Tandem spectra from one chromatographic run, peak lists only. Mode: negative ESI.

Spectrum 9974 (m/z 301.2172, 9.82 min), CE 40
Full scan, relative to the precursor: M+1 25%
112.9852/0.7|116.9957/0.7|136.9325/1.1|150.9898/0.6|164.9263/3.3|174.9569/0.7|197.0046/1.2|215.2309/3.9|215.2579/3.0|240.9924/1.9|252.9904/0.7|280.9828/0.7|281.0078/0.7|284.9924/1.1|301.2174/100.0

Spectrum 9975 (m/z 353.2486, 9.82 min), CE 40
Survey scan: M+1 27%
88.0401/42.7|96.9590/50.3|113.1213/8.8|120.9621/28.0|148.9563/62.6|182.0299/10.9|216.1669/100.0|216.9465/30.7|279.1789/12.6|284.9396/10.1|289.9891/9.0|300.9818/31.3|301.0181/10.2|337.2217/42.0

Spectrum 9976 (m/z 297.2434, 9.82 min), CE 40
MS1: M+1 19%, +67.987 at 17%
66.9079/1.9|92.9278/4.6|94.0825/2.0|111.9737/2.3|118.9650/2.3|132.9814/3.6|146.9620/2.5|149.0089/16.1|160.9775/10.1|209.0050/3.4|228.9915/3.8|248.9985/2.3|251.2383/20.2|256.9881/6.5|264.9890/7.5|276.9951/6.0|279.2351/2.6|297.2435/100.0

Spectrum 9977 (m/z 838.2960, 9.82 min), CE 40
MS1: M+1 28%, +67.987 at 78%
83.8740/37.5|300.9750/100.0|301.0139/66.4|333.8500/36.2|560.7280/38.3|711.3849/41.2|711.6508/39.7

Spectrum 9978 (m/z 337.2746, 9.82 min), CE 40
96.9278/5.8|96.9589/49.5|132.9688/7.5|132.9801/17.4|225.2242/13.4|242.2212/7.0|276.9915/7.7|293.2899/10.3|296.9997/7.5|300.9827/10.4|316.9919/18.5|337.2752/100.0

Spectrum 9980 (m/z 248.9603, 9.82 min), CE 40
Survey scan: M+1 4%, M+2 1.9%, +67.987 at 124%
112.9845/100.0|180.9724/3.5

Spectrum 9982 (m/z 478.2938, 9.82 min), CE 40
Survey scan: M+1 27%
78.9579/70.6|96.9684/6.8|152.9949/22.1|171.0056/24.3|214.2344/1.5|214.2603/5.5|300.9801/1.4|404.2574/2.4|478.2941/100.0

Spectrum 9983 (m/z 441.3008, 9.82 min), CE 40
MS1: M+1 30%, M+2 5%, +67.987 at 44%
107.0491/16.4|109.0648/22.3|135.0819/1.5|146.9617/3.4|174.9558/6.4|236.9508/2.3|271.2065/5.4|273.2262/2.1|287.2418/3.7|289.2538/8.6|301.0034/3.4|304.9188/4.0|369.2792/5.9|379.3014/7.0|381.2874/3.1|382.2868/11.2|397.3114/70.5|423.3335/1.8|441.3011/100.0

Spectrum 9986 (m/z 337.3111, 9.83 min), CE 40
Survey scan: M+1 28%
96.9589/4.6|132.9791/1.0|225.2253/1.3|291.2744/0.6|293.2902/0.9|301.0018/3.4|316.9857/0.7|323.0443/0.5|337.3122/100.0

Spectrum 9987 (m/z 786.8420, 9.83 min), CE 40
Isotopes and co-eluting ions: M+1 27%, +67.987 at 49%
68.8867/16.3|79.9021/20.0|174.9570/25.6|300.9879/100.0

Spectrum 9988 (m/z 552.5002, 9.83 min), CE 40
78.9585/11.4|125.9020/2.6|152.9953/28.4|154.0002/4.2|162.9194/2.9|225.2244/10.0|255.2334/26.9|256.2364/59.8|280.2410/3.2|296.2639/3.9|301.0034/12.8|483.2812/5.5|484.2766/100.0|514.2356/2.8|552.5004/70.4

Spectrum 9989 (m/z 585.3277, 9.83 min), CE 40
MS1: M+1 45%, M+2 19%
74.9902/7.2|159.0836/100.0|161.0641/12.0|174.9573/14.3|176.9620/7.4|196.2101/5.4|255.2363/7.5|300.9697/10.8|301.0140/9.5|537.5173/5.1

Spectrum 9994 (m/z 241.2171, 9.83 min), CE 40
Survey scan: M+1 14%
104.9527/1.3|110.9757/0.7|225.0258/2.0|241.2172/100.0

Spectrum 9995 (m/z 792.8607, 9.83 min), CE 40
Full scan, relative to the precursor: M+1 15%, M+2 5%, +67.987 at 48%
112.9847/75.3|152.0807/32.1|168.8331/28.9|226.8333/34.5|300.9755/100.0|301.0167/65.8

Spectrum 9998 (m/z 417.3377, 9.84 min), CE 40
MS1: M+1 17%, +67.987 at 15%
102.9557/1.3|108.0206/11.4|152.9955/6.2|153.9992/2.0|154.9995/2.0|208.8579/1.5|212.9324/1.7|217.9231/11.0|279.2327/9.2|280.2374/8.1|281.2404/29.3|301.0027/2.3|378.9646/1.4|389.3430/18.0|396.9893/1.6|417.3387/100.0

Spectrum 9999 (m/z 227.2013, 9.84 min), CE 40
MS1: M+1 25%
70.1035/1.1|70.9984/2.4|78.9579/9.8|86.9934/3.8|92.9950/2.6|102.9875/6.1|114.9873/10.0|130.9825/40.1|140.9954/3.1|142.9816/1.9|142.9914/6.0|152.9949/24.4|158.9777/51.5|163.0000/4.7|178.9944/3.7|181.0733/3.4|187.0005/2.2|206.9897/3.6|207.0088/2.2|210.9729/6.4|227.2013/100.0

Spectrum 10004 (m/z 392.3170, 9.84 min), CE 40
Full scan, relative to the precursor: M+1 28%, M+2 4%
128.1067/2.3|130.0862/97.7|215.8944/2.2|215.9209/2.0|348.3288/2.0|392.3170/100.0

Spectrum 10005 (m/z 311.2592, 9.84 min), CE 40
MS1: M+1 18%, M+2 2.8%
57.0334/1.8|69.0340/1.4|71.0490/2.1|118.9651/3.8|146.9602/24.2|149.0963/4.0|174.9309/1.2|174.9554/45.2|174.9764/1.2|183.0141/1.1|239.2413/1.5|242.9421/3.2|251.2419/1.4|265.2579/1.6|267.2693/9.1|293.2477/3.4|300.9984/1.4|311.2592/100.0

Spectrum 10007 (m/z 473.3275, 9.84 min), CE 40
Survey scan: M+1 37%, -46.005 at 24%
65.0361/1.0|69.0334/2.8|107.0495/2.0|109.0647/31.1|205.1598/1.1|279.2346/1.0|300.9724/5.0|301.0152/3.5|317.2867/2.5|355.2990/2.2|357.3155/21.6|357.3600/1.1|385.3471/7.8|411.3268/8.6|429.3369/37.4|473.3291/100.0

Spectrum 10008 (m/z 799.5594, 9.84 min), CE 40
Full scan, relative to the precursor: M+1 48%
130.9606/16.1|216.1194/53.8|216.1460/100.0|231.0890/17.7|242.8436/17.4|255.2348/28.1|279.2353/31.8|301.0023/25.7|365.8891/21.1

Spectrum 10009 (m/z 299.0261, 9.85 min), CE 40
59.0130/4.1|75.0080/2.0|79.9569/5.4|98.9554/2.4|119.9145/1.6|149.0102/3.5|150.9878/26.6|152.9691/6.1|208.9784/6.5|225.0087/1.7|238.9952/3.5|253.2211/6.0|253.2572/6.7|255.2328/44.2|259.0040/2.6|266.9632/17.2|268.9483/2.4|269.2528/6.3|278.9889/4.4|281.0182/2.6|282.9951/56.6|299.0262/100.0

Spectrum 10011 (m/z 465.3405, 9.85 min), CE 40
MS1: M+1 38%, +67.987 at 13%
90.9337/1.1|144.0991/1.3|209.0289/1.8|213.9953/1.4|214.0340/8.4|214.0732/4.9|214.1052/1.4|233.9964/1.5|273.7269/1.4|300.9915/3.8|323.1733/3.4|337.1845/15.1|351.2029/3.1|465.3407/100.0

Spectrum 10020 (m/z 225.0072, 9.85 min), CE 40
74.9896/12.1|76.9870/2.3|89.0233/7.2|93.0009/2.0|149.0098/1.8|150.9900/4.4|151.0078/4.2|152.9688/2.1|157.0132/3.8|176.9979/3.3|179.0567/2.3|185.0045/1.9|204.9903/8.9|205.0093/2.1|208.9554/3.3|208.9759/90.0|225.0097/100.0

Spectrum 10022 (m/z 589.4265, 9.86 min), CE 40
112.9845/100.0|133.0304/2.4|180.9724/19.7|248.9606/48.7|316.9481/24.9|384.9419/2.6|589.4258/8.4

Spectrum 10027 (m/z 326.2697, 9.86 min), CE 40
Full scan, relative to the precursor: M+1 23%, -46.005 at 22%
74.0243/29.9|79.0555/25.6|202.9096/22.9|226.1047/23.5|239.2764/27.3|300.9763/100.0

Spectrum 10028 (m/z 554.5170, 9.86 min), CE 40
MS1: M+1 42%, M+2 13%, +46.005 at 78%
59.0195/2.7|237.2227/5.8|254.2497/9.8|255.2340/22.2|267.2328/17.2|269.2502/5.3|280.2643/9.0|296.2604/11.6|298.2745/22.3|300.9980/18.4|310.2771/13.8|331.9226/3.2|494.1747/3.5|494.3241/4.7|518.4990/3.4|522.4924/4.1|545.5159/2.7|554.5151/100.0

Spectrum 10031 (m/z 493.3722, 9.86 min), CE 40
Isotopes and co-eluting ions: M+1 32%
60.0726/1.8|79.0738/2.3|112.9859/6.8|158.9773/2.1|194.0064/2.1|301.0066/10.4|337.1889/5.7|351.2028/3.1|365.2174/3.9|375.7360/2.3|449.4395/2.5|493.3716/100.0

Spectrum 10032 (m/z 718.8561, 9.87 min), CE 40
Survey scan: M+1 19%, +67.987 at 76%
60.0279/8.6|207.9216/9.8|215.1169/100.0|300.9714/17.3

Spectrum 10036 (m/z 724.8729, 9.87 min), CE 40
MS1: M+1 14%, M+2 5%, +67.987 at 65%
69.0892/18.1|112.9844/82.1|248.9626/22.6|300.9800/100.0|316.9493/34.9|484.4860/20.2|537.8392/17.9|711.3808/27.2

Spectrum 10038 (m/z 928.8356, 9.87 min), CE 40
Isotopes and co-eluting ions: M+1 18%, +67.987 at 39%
101.1007/30.4|159.1777/29.0|300.9774/100.0|361.9539/32.2|667.9959/32.3

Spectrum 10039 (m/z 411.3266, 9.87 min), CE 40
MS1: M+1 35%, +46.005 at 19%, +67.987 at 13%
69.0336/1.5|78.9579/4.7|80.9626/1.1|109.0646/6.7|152.9950/5.9|153.9998/1.8|155.0008/2.7|215.2329/8.1|215.2593/2.5|300.9818/2.4|301.0172/1.1|339.2704/1.2|343.2896/2.7|347.3363/3.8|353.2833/5.5|355.3010/5.5|367.3036/1.7|377.2875/1.2|383.3413/1.2|395.2953/17.9|409.3167/2.3|411.3266/100.0

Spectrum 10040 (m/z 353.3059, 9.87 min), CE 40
79.9567/1.8|88.0397/2.1|96.9590/12.7|114.0564/1.9|120.9618/3.3|148.9571/7.4|197.0285/2.5|216.9467/5.2|239.2409/5.4|264.9940/1.8|285.2423/9.3|300.6928/1.7|300.9854/9.9|353.3111/100.0

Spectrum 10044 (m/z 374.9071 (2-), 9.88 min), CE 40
60.5890/17.8|73.7130/17.5|102.9565/45.5|173.9813/21.0|214.8417/17.1|214.9044/26.9|214.9444/100.0|214.9817/35.0|215.0166/17.1|221.6519/37.0|221.6738/39.5|300.9832/35.9|359.0172/24.4|462.1453/16.5|471.9861/17.0|580.9540/18.9

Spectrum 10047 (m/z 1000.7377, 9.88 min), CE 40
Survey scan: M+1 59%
78.9579/15.8|152.9956/4.7|218.0489/6.8|279.2330/100.0|300.9880/2.6|1000.7385/63.7

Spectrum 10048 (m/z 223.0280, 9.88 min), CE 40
74.9896/8.3|93.0001/2.0|149.0088/8.2|182.9892/0.7|202.9956/0.7|206.9967/3.4|223.0281/100.0

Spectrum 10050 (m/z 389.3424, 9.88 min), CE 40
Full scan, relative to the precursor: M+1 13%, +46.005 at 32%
73.0272/1.0|79.9419/1.2|81.0335/2.8|113.8508/1.1|123.0443/2.9|124.0483/1.8|167.7989/1.1|295.8236/1.1|300.9629/2.3|301.0047/6.3|314.8278/1.2|347.3334/6.0|389.3438/100.0

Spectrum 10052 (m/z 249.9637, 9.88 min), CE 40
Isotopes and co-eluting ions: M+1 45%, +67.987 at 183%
112.9845/100.0|113.9879/94.2|180.9741/4.1|181.9781/4.4|206.1631/6.7

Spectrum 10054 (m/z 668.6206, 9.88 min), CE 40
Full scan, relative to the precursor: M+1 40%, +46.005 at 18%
51.9268/7.4|98.9152/8.8|201.0298/9.0|215.0468/100.0|300.9868/31.2|302.9169/9.2|323.3366/38.4|369.3381/15.0|455.7122/10.4|668.6199/95.8

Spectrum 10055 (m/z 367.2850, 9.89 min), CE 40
52.0454/6.3|149.0963/100.0|205.1596/97.9|215.0001/10.5|215.0426/31.5|215.0760/13.3|255.2381/12.5|299.2646/7.4|300.9951/11.2|323.2960/66.4|346.9996/10.0

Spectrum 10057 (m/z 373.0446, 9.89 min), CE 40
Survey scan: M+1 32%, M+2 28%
75.9791/4.5|91.0214/10.3|146.9622/13.4|150.9894/7.1|162.9468/5.3|174.9575/13.9|190.8691/4.9|208.9760/32.3|225.0076/47.8|228.9904/8.5|242.7708/4.9|248.9971/6.5|282.9989/6.5|292.9887/6.3|300.9680/15.1|301.0110/18.8|304.9188/8.4|333.0034/7.1|357.0142/100.0|358.9968/12.8

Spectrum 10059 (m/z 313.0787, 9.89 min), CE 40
74.9896/12.9|91.0209/52.9|93.0006/5.6|146.9607/2.2|176.9613/2.6|237.2249/2.6|252.9906/3.2|255.2035/2.1|255.2330/100.0|264.9860/3.2|265.2574/2.8|272.9984/2.2|283.2307/2.2|283.2643/70.5|299.2271/4.0|300.9881/11.0

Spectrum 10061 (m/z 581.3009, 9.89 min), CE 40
80.9641/33.7|81.0094/6.6|104.9528/43.9|112.9859/22.3|216.1713/71.7|225.0100/14.3|240.9328/24.0|248.9645/7.2|250.0086/7.0|297.2950/8.0|300.9708/8.4|301.0021/10.4|308.9226/15.6|535.5259/12.7|581.3016/100.0

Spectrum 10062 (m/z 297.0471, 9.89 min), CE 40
56.9791/2.7|92.9276/5.1|132.9808/5.8|138.9304/3.2|143.1785/3.2|149.0088/46.8|160.9770/11.1|228.9664/3.2|228.9901/5.4|251.2417/8.5|256.9848/4.7|264.9846/19.5|276.9911/5.9|277.7491/2.8|281.0195/7.9|297.0472/100.0

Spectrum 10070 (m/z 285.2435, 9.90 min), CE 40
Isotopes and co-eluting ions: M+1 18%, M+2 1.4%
148.9561/1.2|214.2325/4.3|237.2222/3.1|239.2379/49.3|267.2329/1.3|285.2437/100.0

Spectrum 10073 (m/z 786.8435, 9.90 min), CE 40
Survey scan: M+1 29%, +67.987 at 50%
73.9249/5.3|95.0863/6.6|214.0063/100.0|281.2518/5.7|300.9986/24.5

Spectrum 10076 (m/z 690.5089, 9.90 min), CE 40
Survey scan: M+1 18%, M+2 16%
71.9901/10.4|78.9583/23.8|92.9114/11.5|152.9971/35.4|255.2330/100.0|301.0008/76.3|424.9844/11.5|567.9128/12.3|690.5073/56.5

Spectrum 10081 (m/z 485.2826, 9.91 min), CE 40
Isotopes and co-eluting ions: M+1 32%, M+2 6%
53.9197/3.7|53.9229/0.8|62.9629/3.1|78.9585/1.3|280.1283/1.2|300.9970/2.3|421.3169/0.8|469.2500/3.6|470.2675/0.5|485.2828/100.0

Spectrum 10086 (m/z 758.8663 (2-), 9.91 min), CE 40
158.5595/22.6|168.1992/18.7|217.9194/100.0|217.9454/32.7|255.2328/38.3|271.2289/49.6|279.2335/53.6|281.2490/21.5|295.2269/32.0|300.9816/39.1|595.6447/25.4

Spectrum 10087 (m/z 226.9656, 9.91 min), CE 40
70.9979/4.3|74.9903/2.1|78.9585/2.8|86.9932/5.8|92.9950/4.3|102.9885/9.8|114.9877/17.5|123.8327/2.4|130.9826/82.9|140.9969/5.6|142.9916/12.5|152.9963/4.2|158.9777/100.0|163.0000/6.6|178.9939/9.1|181.0728/3.3|206.9900/6.9|207.0091/4.3|210.9757/9.6|224.8210/3.1

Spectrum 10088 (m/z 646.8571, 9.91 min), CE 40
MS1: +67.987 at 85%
73.2893/30.3|97.7788/28.0|133.3301/33.4|139.7029/30.5|174.5207/29.8|221.6436/48.3|221.6642/72.8|295.2678/32.2|300.9811/100.0

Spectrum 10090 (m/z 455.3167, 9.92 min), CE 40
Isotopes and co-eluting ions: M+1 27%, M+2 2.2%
69.0339/2.1|109.0646/22.6|112.9845/25.2|114.9886/8.8|180.9747/4.4|182.9783/2.3|248.9641/5.3|250.9681/6.3|301.0006/12.0|353.2851/10.8|355.3009/14.5|367.3045/2.6|377.2906/3.3|383.2936/2.6|383.3419/3.1|393.2809/2.9|395.2954/35.5|409.3189/3.5|411.2674/2.2|411.3270/100.0|455.3167/92.5

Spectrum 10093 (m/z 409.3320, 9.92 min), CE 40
78.9578/44.9|96.9684/4.1|152.9744/2.9|152.9949/100.0|171.0074/2.7|255.2360/3.4|300.9833/5.6|363.3262/6.0|409.3352/28.3

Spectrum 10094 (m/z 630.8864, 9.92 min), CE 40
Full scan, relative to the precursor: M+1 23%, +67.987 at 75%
59.0741/11.3|226.7946/13.8|300.9605/19.7|301.0024/100.0|384.8485/12.3|582.4517/13.3

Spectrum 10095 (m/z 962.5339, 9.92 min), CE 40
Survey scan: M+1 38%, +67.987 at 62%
300.9653/41.3|301.0078/100.0|710.7104/62.9|854.1071/23.2

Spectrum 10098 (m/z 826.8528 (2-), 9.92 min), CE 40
168.0418/2.5|277.2169/8.2|279.1967/2.2|279.2328/100.0|281.2491/8.7|300.9974/8.3|710.8322/3.3|766.5394/87.7

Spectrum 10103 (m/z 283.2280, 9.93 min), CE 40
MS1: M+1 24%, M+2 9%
128.9950/2.4|142.1537/2.7|166.9926/2.9|214.9944/4.3|216.9910/5.5|262.9946/3.8|266.9674/4.3|283.2312/100.0

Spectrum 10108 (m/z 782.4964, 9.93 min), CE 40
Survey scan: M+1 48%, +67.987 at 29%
55.9845/24.4|190.1088/26.6|255.2365/63.6|300.9701/100.0|301.0125/52.9|711.2150/47.0

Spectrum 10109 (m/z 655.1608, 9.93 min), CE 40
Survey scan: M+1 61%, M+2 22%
63.9021/13.3|297.2012/14.2|300.9884/100.0|400.3017/18.3|435.3634/16.4

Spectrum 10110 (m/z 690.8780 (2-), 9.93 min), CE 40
96.3840/2.5|103.1446/2.7|137.4013/2.3|152.9949/28.3|158.1789/2.6|175.0385/3.9|221.6426/4.4|221.6646/6.2|221.7542/2.7|255.2329/100.0|259.2850/2.6|291.4318/2.6|300.9794/9.4|616.4571/2.8|646.0522/3.0|975.4841/3.2

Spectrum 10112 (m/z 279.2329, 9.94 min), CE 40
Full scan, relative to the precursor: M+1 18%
279.1438/0.9|279.1850/2.8|279.2004/3.2|279.2330/100.0

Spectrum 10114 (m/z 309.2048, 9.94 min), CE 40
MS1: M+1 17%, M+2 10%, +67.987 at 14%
96.9589/17.0|104.9527/21.5|112.9857/3.2|216.2280/2.1|216.2539/8.0|240.9908/2.2|241.1913/3.2|241.2171/100.0|300.9918/2.9|309.2090/57.3

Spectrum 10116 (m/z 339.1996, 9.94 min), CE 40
59.0131/1.4|83.1138/1.1|163.1141/1.0|183.0115/23.2|184.0047/1.3|184.0216/5.0|197.0285/1.2|213.1891/3.5|213.7514/20.2|221.1195/1.6|233.7621/1.3|239.8285/1.2|271.2308/2.0|272.1619/1.1|278.9858/1.2|290.9912/1.6|295.2689/2.8|298.9984/2.3|300.9751/3.6|301.0168/2.1|318.9890/1.8|339.2003/100.0

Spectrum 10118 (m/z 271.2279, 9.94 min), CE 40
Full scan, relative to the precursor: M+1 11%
57.0244/2.3|116.9951/2.7|137.8486/2.5|188.9985/2.3|202.9940/4.6|204.9911/4.7|225.2221/46.9|230.9879/3.4|250.9938/5.2|271.2281/100.0

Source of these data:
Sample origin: Triticum aestivum
MS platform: Thermo Q Exactive HF-X Orbitrap
Extract: 80% methanol
Material: grain
Strain: Zhengmai 7698
Method: negative polarity, C18
Sample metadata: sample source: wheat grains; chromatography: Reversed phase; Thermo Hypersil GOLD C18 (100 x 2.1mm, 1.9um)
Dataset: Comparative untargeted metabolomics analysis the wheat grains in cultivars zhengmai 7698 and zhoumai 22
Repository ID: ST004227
